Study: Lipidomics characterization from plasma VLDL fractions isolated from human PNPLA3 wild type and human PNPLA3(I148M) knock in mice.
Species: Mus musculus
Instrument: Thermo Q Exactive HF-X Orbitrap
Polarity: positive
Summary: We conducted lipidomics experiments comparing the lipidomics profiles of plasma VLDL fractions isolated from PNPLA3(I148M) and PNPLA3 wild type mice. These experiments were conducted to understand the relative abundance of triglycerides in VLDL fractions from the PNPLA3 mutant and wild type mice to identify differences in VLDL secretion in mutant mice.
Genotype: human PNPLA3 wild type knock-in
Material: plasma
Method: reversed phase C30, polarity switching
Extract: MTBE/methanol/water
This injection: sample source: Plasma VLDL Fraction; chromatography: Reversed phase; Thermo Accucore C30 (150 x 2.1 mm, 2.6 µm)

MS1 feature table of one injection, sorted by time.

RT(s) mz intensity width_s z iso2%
871 983.9944 1.7e5 7 - -
871 513.4198 1.6e5 255 - -
871 266.1966 1.4e5 80 - -
871 429.3188 1.2e5 24 - -
871 328.2845 9.5e4 37 - -
872 629.5034 1.4e5 28 - -
872 496.3849 1.0e5 7 - -
873 1051.9720 1.8e5 9 1 -
873 246.2428 1.3e5 29 - -
874 1008.9493 1.4e5 6 - -
875 1007.9441 1.4e5 7 - -
875 679.6353 1.2e5 50 - -
875 265.1773 1.3e5 17 - -
875 268.1022 1.2e5 51 - -
875 302.2337 1.1e5 65 - -
875 216.1457 9.8e4 5 - -
875 292.0143 9.6e4 7 - -
875 208.1697 9.4e4 5 - -
877 808.5838 1.7e5 7 - -
877 372.2803 1.1e5 13 - -
877 432.2384 1.1e5 11 - -
879 768.5547 2.6e5 8 1 -
879 229.1046 1.2e5 27 - -
881 339.2140 1.3e5 173 - -
881 255.1450 1.2e5 31 - -
881 496.3851 1.1e5 19 - -
882 546.2859 1.2e5 6 - -
882 430.3644 1.1e5 21 - -
882 364.3055 9.7e4 7 - -
882 201.1235 9.7e4 5 - -
882 211.1441 9.6e4 16 - -
883 625.5776 1.5e5 12 - -
883 565.4808 1.3e5 12 - -
883 248.0454 1.2e5 23 - -
884 227.2119 1.2e5 11 - -
885 647.5588 2.8e5 12 1 -
885 560.5252 2.4e5 18 - -
885 275.1171 1.3e5 7 - -
885 381.3404 1.2e5 40 - -
885 241.0697 1.0e5 10 - -
885 243.0195 1.0e5 10 - -
885 271.1765 9.6e4 18 - -
886 684.5574 2.3e5 7 - -
886 295.2244 1.2e5 16 - -
886 668.6187 1.1e5 12 - -
888 732.5475 1.9e5 205 - -
888 275.2774 1.1e5 12 - -
888 277.2020 1.0e5 31 - -
890 546.2857 1.1e5 11 - -
890 246.1204 9.7e4 13 - -
891 203.1504 1.2e5 63 - -
892 251.1254 1.1e5 35 - -
892 353.2298 1.0e5 23 - -
895 744.5548 2.5e5 9 1 -
895 532.5303 1.5e5 30 - -
895 372.2803 1.2e5 32 - -
895 476.3069 1.2e5 73 - -
896 321.2642 1.2e5 46 - -
897 392.2879 1.4e5 112 - -
897 294.2278 1.1e5 31 - -
897 309.1672 1.1e5 57 - -
897 747.5667 1.0e5 9 - -
898 235.1916 1.1e5 28 - -
899 209.1649 1.2e5 55 - -
899 341.1570 1.1e5 23 - -
899 311.1448 1.0e5 11 - -
900 256.1908 1.1e5 51 - -
900 207.1492 1.0e5 46 - -
900 353.1933 1.0e5 40 - -
900 331.2091 9.8e4 14 - -
900 333.2398 1.3e5 33 - -
900 266.1384 1.1e5 17 - -
900 645.4985 1.1e5 28 - -
900 432.2385 1.0e5 6 - -
900 212.1757 9.8e4 17 - -
901 785.2332 1.7e5 5 - -
901 281.1601 1.0e5 19 - -
902 337.1380 1.3e5 58 - -
902 337.1981 1.1e5 8 - -
902 595.5237 1.0e5 35 - -
903 248.1241 1.6e5 330 - -
903 241.0696 1.4e5 38 - -
905 271.1878 9.7e4 10 - -
906 744.6731 9.7e4 27 - -
906 335.2554 9.7e4 7 - -
906 714.6598 9.7e4 10 - -
907 557.4460 1.5e5 218 - -
907 629.5037 1.1e5 9 - -
907 218.1080 9.8e4 14 - -
908 365.1925 1.1e5 11 - -
908 243.0194 9.8e4 6 - -
909 786.6853 1.1e5 11 - -
909 211.1441 9.7e4 19 - -
910 550.5393 1.4e5 199 - -
910 249.1463 1.1e5 39 - -
910 227.2118 9.6e4 9 - -
910 313.2352 9.3e4 8 - -
911 257.1722 1.8e5 376 - -
911 409.1985 1.4e5 7 - -
911 660.5569 1.4e5 4 - -
911 494.4763 1.2e5 11 - -
911 561.5725 9.8e4 16 - -
912 214.1802 1.1e5 58 - -
912 270.1558 9.7e4 16 - -
913 248.0454 1.4e5 22 - -
913 228.1456 1.3e5 84 - -
913 263.1866 1.2e5 32 - -
913 327.2017 1.0e5 15 - -
915 275.1169 1.4e5 27 - -
915 370.3317 1.0e5 17 - -
915 235.1915 1.2e5 22 - -
915 414.2698 1.1e5 35 - -
916 293.1969 1.1e5 25 - -
917 216.1456 1.3e5 48 - -
920 220.9346 1.3e5 138 - -
921 265.0908 1.3e5 82 - -
921 246.2427 1.1e5 53 - -
921 353.1931 1.0e5 9 - -
922 667.6630 9.5e4 15 - -
923 364.3055 1.3e5 42 - -
923 338.2174 1.2e5 43 - -
923 679.6354 1.2e5 17 - -
923 238.1660 9.4e4 9 - -
924 245.1720 1.8e5 191 - -
924 487.3609 1.1e5 35 - -
924 343.0448 1.0e5 8 - -
924 591.5652 1.0e5 15 - -
925 1011.9063 1.3e5 4 - -
925 605.5986 1.2e5 49 - -
925 249.1557 1.1e5 14 - -
925 327.2016 1.0e5 11 - -
925 578.5702 9.4e4 9 - -
926 313.9963 1.2e5 19 - -
926 251.2230 1.1e5 67 - -
926 254.1693 9.8e4 6 - -
926 337.1604 9.7e4 21 - -
927 313.2348 1.1e5 16 - -
927 689.6434 9.6e4 5 - -
928 665.5993 1.3e5 13 - -
928 430.3642 1.2e5 27 - -
928 215.1754 1.2e5 49 - -
928 551.2407 1.1e5 7 - -
928 240.1809 1.0e5 17 - -
928 245.1361 1.0e5 13 - -
929 432.2384 1.1e5 15 - -
929 204.1239 9.8e4 16 - -
930 321.2643 1.2e5 19 - -
930 267.1437 9.7e4 10 - -
930 293.2087 1.2e5 26 - -
930 321.2037 1.0e5 15 - -
931 212.1758 1.2e5 14 - -
931 211.1440 1.1e5 26 - -
931 494.4766 9.8e4 8 - -
931 278.1603 9.7e4 11 - -
932 211.0927 1.7e5 265 - -
932 800.6179 1.7e5 12 - -
932 339.0515 1.1e5 48 - -
932 302.3053 1.0e5 48 - -
933 610.5410 1.7e5 6 - -
933 343.2244 1.2e5 124 - -
933 230.1751 1.1e5 8 - -
933 668.6179 1.0e5 12 - -
933 222.1712 9.7e4 5 - -
934 335.2553 1.1e5 25 - -
934 270.1559 1.0e5 19 - -
934 596.5987 9.5e4 6 - -
935 258.1561 1.3e5 156 - -
935 224.8848 1.1e5 48 - -
936 641.5117 1.8e5 6 1 -
936 341.2298 9.8e4 13 - -
936 409.3716 9.3e4 9 - -
937 521.4545 1.4e5 10 - -
937 267.1930 1.3e5 150 - -
937 251.1253 1.3e5 80 - -
937 327.2017 1.2e5 17 - -
937 203.1504 1.2e5 9 - -
937 428.3887 1.2e5 11 - -
938 282.1175 1.1e5 39 - -
938 665.5980 1.1e5 10 - -
938 585.4773 1.3e5 117 - -
938 413.3238 1.2e5 15 - -
938 221.1013 1.1e5 56 - -
938 595.5236 9.6e4 7 - -
938 282.1919 9.3e4 19 - -
939 1011.9072 2.4e5 12 1 59
939 405.1256 1.7e5 151 - -
939 1033.8890 1.7e5 14 1 -
939 785.6533 1.2e5 5 - -
939 645.4984 1.1e5 6 - -
939 714.6590 1.0e5 4 - -
939 591.5652 1.0e5 13 - -
940 546.2856 1.1e5 42 - -
940 381.1495 1.0e5 46 - -
940 510.4016 9.5e4 11 - -
940 373.1832 9.4e4 9 - -
941 241.2023 3.1e5 353 - -
941 256.1907 1.0e5 5 - -
942 378.3210 1.3e5 45 - -
942 263.1866 1.3e5 13 - -
943 343.2457 1.0e5 21 - -
943 353.1933 1.0e5 11 - -
944 275.2775 1.0e5 8 - -
944 287.1828 9.5e4 10 - -
945 313.9962 1.0e5 15 - -
945 339.0515 1.4e5 8 - -
945 340.3322 1.3e5 14 - -
945 240.1531 1.2e5 73 - -
946 762.6008 1.7e5 10 - -
946 225.1606 9.3e4 11 - -
947 641.5984 4.0e5 11 1 -
947 407.3351 1.0e5 24 - -
947 207.1493 9.8e4 5 - -
948 475.4628 9.6e4 16 - -
949 621.6296 2.3e5 10 - -
949 305.1571 1.0e5 10 - -
949 265.1774 9.4e4 13 - -
950 664.5837 2.8e5 11 - -
951 643.6105 1.8e5 8 - -
951 632.5825 1.5e5 11 - -
951 266.1476 1.2e5 102 - -
951 277.2020 1.1e5 33 - -
951 987.8940 1.0e5 9 - -
951 201.1234 1.0e5 8 - -
952 337.1379 1.5e5 34 - -
952 242.1610 9.9e4 7 - -
952 550.6294 9.4e4 10 - -
953 286.2377 1.3e5 9 - -
953 246.1203 1.2e5 80 - -
953 218.1081 1.2e5 9 - -
953 261.1961 1.1e5 19 - -
953 321.2036 1.1e5 20 - -
953 256.1908 1.0e5 6 - -
953 341.1571 9.6e4 18 - -
953 208.1446 9.3e4 7 - -
953 811.6695 2.5e5 9 1 -
953 364.3056 1.1e5 41 - -
953 965.9124 9.6e4 4 - -
954 786.6860 1.3e5 28 - -
954 726.6100 1.2e5 28 - -
954 723.5149 1.1e5 7 - -
955 356.9094 1.3e5 14 - -
955 311.1446 1.0e5 16 - -
956 346.3331 2.6e5 7 - -
956 299.2580 2.2e5 7 - -
956 288.9219 2.1e5 266 - -
956 257.1359 1.6e5 161 - -
956 668.6177 1.4e5 17 - -
956 293.1722 1.2e5 110 - -
956 626.5147 1.1e5 4 - -
957 570.5471 2.2e5 5 - -
957 221.1011 1.3e5 23 - -
957 233.1536 1.2e5 45 - -
957 1072.9426 1.0e5 11 - -
958 747.5235 1.4e5 9 - -
958 335.2191 1.4e5 119 - -
958 214.1801 1.3e5 32 - -
958 270.1559 1.3e5 27 - -
958 268.1021 1.2e5 34 - -
958 238.1661 1.2e5 44 - -
958 211.1693 1.0e5 7 - -
958 337.1605 9.6e4 8 - -
959 302.2336 1.1e5 19 - -
959 204.1239 1.0e5 26 - -
960 249.1558 1.1e5 20 - -
960 550.6288 1.0e5 7 - -
960 282.1175 9.9e4 15 - -
960 488.5040 1.4e5 15 - -
960 487.3610 1.2e5 10 - -
960 329.1569 1.1e5 18 - -
960 328.2847 1.0e5 10 - -
960 217.1196 9.6e4 8 - -
961 243.0194 1.0e5 10 - -
962 240.1706 1.4e5 131 - -
962 703.5402 1.4e5 50 - -
962 215.1755 1.3e5 30 - -
962 264.1812 9.5e4 10 - -
962 343.2456 9.4e4 7 - -
963 578.6601 1.3e5 6 - -
963 331.2091 1.2e5 60 - -
963 278.1601 1.0e5 25 - -
964 770.6898 1.2e5 24 - -
964 278.2689 1.0e5 13 - -
964 282.1919 9.3e4 16 - -
965 341.1569 9.8e4 24 - -
967 302.2337 1.1e5 26 - -
968 429.3189 1.4e5 102 - -
968 430.3642 1.2e5 30 - -
968 414.2698 1.6e5 28 - -
968 381.3405 1.5e5 82 - -
968 279.1574 1.4e5 73 - -
968 366.1394 1.3e5 60 - -
968 209.1648 1.1e5 37 - -
968 248.1868 1.1e5 21 - -
968 218.1080 9.4e4 9 - -
969 267.1569 1.5e5 187 - -
969 240.1530 1.4e5 21 - -
969 235.1915 1.3e5 16 - -
969 203.1504 1.2e5 40 - -
969 219.0858 1.1e5 33 - -
969 306.0314 1.1e5 5 - -
969 381.1497 1.1e5 12 - -
969 413.3238 1.0e5 17 - -
970 668.6179 1.3e5 11 - -
970 281.1598 1.2e5 18 - -
970 309.1672 1.1e5 13 - -
971 859.2523 2.7e5 5 1 83
971 378.3210 1.2e5 14 - -
971 204.1239 1.1e5 9 - -
971 254.1692 1.0e5 14 - -
972 453.3982 1.5e5 232 - -
972 432.2384 1.2e5 19 - -
972 257.1144 1.0e5 6 - -
973 421.3520 1.6e5 166 - -
973 452.3583 1.5e5 188 - -
973 294.2277 1.2e5 30 - -
973 494.4763 1.2e5 26 - -
973 328.2846 1.0e5 7 - -
973 305.1573 1.0e5 8 - -
973 295.1512 1.0e5 14 - -
974 275.1171 1.8e5 11 - -
974 365.1924 1.2e5 62 - -
974 585.4772 1.0e5 5 - -
975 229.1047 1.4e5 71 - -
975 546.2856 1.4e5 35 - -
975 277.2020 1.3e5 70 - -
975 341.2299 1.2e5 21 - -
975 217.1197 1.1e5 22 - -
975 216.1594 1.0e5 19 - -
975 535.5024 2.0e5 130 - -
975 541.4510 1.2e5 14 - -
977 212.1757 1.1e5 11 - -
978 251.2230 1.2e5 31 - -
979 264.1810 1.0e5 4 - -
980 341.1117 1.3e5 5 - -
980 293.2086 1.2e5 54 - -
980 233.1536 1.0e5 7 - -
980 476.3069 1.0e5 18 - -
980 667.6629 9.4e4 24 - -
981 265.1325 1.4e5 15 - -
981 255.1450 1.4e5 211 - -
981 265.1773 1.2e5 11 - -
982 272.1855 1.1e5 47 - -
982 712.6092 2.8e5 9 1 -
982 744.6735 1.3e5 51 - -
982 282.1176 1.0e5 5 - -
982 369.2613 1.0e5 9 - -
983 717.5635 2.3e5 11 - -
983 201.1234 1.2e5 12 - -
983 309.1672 1.2e5 11 - -
983 210.0985 1.1e5 26 - -
983 230.1751 1.0e5 32 - -
983 373.1832 9.4e4 4 - -
985 292.0142 1.1e5 7 - -
985 261.2424 1.0e5 29 - -
985 283.0701 9.9e4 17 - -
986 321.2643 1.2e5 17 - -
987 606.5101 1.9e5 4 - -
987 593.5117 1.3e5 9 - -
987 321.2037 9.3e4 10 - -
988 1000.9017 1.4e5 23 - -
989 588.5565 2.8e5 12 - -
989 257.1360 1.8e5 248 - -
989 378.3214 1.1e5 8 - -
990 564.5368 1.0e5 8 - -
990 225.1961 9.4e4 12 - -
990 381.1496 1.2e5 18 - -
990 329.1569 1.2e5 8 - -
990 987.8939 9.6e4 7 - -
991 506.4726 2.9e5 14 1 -
991 772.2745 2.1e5 5 - -
991 585.4772 1.3e5 20 - -
991 541.4509 1.2e5 19 - -
991 353.1933 1.0e5 31 - -
991 578.5708 1.0e5 17 - -
992 337.1379 1.6e5 33 - -
992 335.2553 1.2e5 23 - -
992 343.2459 1.1e5 30 - -
992 430.3643 1.1e5 13 - -
992 218.1081 1.1e5 17 - -
992 726.6114 1.1e5 37 - -
993 338.1080 1.7e5 363 - -
993 601.4725 1.0e5 6 - -
994 302.3055 1.2e5 12 - -
994 247.1046 1.1e5 8 - -
995 648.5719 3.1e5 11 1 -
995 522.5078 1.4e5 53 - -
995 251.1253 1.4e5 18 - -
995 221.1012 1.3e5 35 - -
995 246.2428 1.1e5 17 - -
995 353.2295 9.8e4 12 - -
995 309.1672 9.7e4 10 - -
996 256.0868 1.6e5 111 - -
996 240.1899 1.3e5 116 - -
996 238.1659 1.0e5 8 - -
996 229.1913 1.0e5 18 - -
997 243.0194 1.1e5 31 - -
998 214.0499 1.9e5 371 - -
998 421.3520 1.6e5 9 - -
998 476.3071 1.2e5 9 - -
998 341.2299 1.1e5 13 - -
